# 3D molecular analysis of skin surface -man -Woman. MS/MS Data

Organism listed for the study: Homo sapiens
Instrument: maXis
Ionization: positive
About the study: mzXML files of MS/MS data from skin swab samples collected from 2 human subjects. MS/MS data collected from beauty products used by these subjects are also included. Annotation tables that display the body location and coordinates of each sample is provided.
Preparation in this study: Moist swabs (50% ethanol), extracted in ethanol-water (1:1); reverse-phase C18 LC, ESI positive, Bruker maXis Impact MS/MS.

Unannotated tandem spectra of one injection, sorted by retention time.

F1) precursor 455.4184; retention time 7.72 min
265.159=0.38
310.159=0.37
352.198=0.59
409.291=0.49
413.169=0.50
415.230=0.44
423.289=0.95
423.776=0.79
435.301=0.51
439.366=0.39
446.842=0.43
452.788=0.46
453.326=0.43
453.375=1.00

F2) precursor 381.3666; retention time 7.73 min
116.049=0.77
172.116=1.00
172.145=0.54
214.024=0.68
237.144=0.55
243.945=0.85
244.922=0.35
284.133=0.55
379.278=0.34

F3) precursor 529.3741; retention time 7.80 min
123.041=0.87
165.087=0.59
215.188=1.00
322.884=0.54
331.171=0.63
363.186=0.62
481.250=0.70
490.332=0.57
512.807=0.83
514.390=0.62
516.128=0.75
524.060=0.73
526.335=0.57
527.416=0.62

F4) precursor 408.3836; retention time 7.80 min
136.070=0.35
142.934=0.23
213.164=0.30
221.176=1.00
222.178=0.30
250.172=0.38
251.177=0.33
266.178=0.36
270.974=0.27
296.178=0.34
339.294=0.26
342.328=0.26
393.353=0.40
406.378=0.41

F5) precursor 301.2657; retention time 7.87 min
107.065=0.28
110.103=0.48
173.151=0.21
220.214=0.31
227.099=0.51
241.247=0.49
257.253=0.37
258.252=1.00
259.209=0.38
259.249=0.67
299.127=0.38
299.192=0.42

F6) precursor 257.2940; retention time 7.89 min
97.097=0.69
113.098=0.80
135.118=0.78
139.111=0.71
150.133=0.82
159.136=0.67
173.133=0.98
184.109=0.80
187.167=0.20
191.160=0.91
201.180=0.69
212.140=1.00
215.199=0.55
223.218=0.75

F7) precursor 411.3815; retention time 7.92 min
158.993=1.00
164.106=0.98
198.951=0.81
301.212=0.52
345.235=0.36
363.303=0.93
371.154=0.67
372.190=0.79
409.199=0.74

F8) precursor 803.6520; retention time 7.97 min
217.083=0.55
271.200=0.51
289.166=0.62
383.304=0.51
395.220=1.00
400.958=0.56
447.314=0.51
448.396=0.51
559.823=0.52
651.424=0.58
783.347=0.51
784.478=0.52
796.084=0.59
800.317=0.70

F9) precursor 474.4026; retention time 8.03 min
210.118=0.63
211.115=0.64
217.138=0.49
221.141=0.48
270.984=0.53
319.144=0.56
404.955=0.58
455.374=0.69
465.333=0.50
471.375=0.65
471.413=0.63
472.354=1.00
472.442=0.45
472.849=0.50

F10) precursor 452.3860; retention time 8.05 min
241.082=0.47
329.193=0.49
381.301=1.00
382.303=0.89
383.288=0.35
383.317=0.47
405.376=0.32
441.312=0.38
442.064=0.34
442.307=0.32
445.850=0.29
449.205=0.34
449.323=0.50
450.323=0.48

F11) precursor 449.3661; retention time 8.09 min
142.129=0.09
223.063=0.10
226.946=0.20
244.929=0.11
251.133=0.11
381.297=1.00
382.301=0.29
383.298=0.08
386.215=0.09
403.278=0.11
429.086=0.09
441.325=0.09
447.103=0.14
447.313=0.10

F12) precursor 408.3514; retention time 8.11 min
223.224=0.25
271.073=0.44
295.972=0.52
311.296=0.40
335.005=0.55
341.170=0.42
368.208=0.34
385.785=0.58
386.806=0.29
388.373=0.25
393.345=0.42
398.190=0.46
406.158=0.45
406.214=1.00
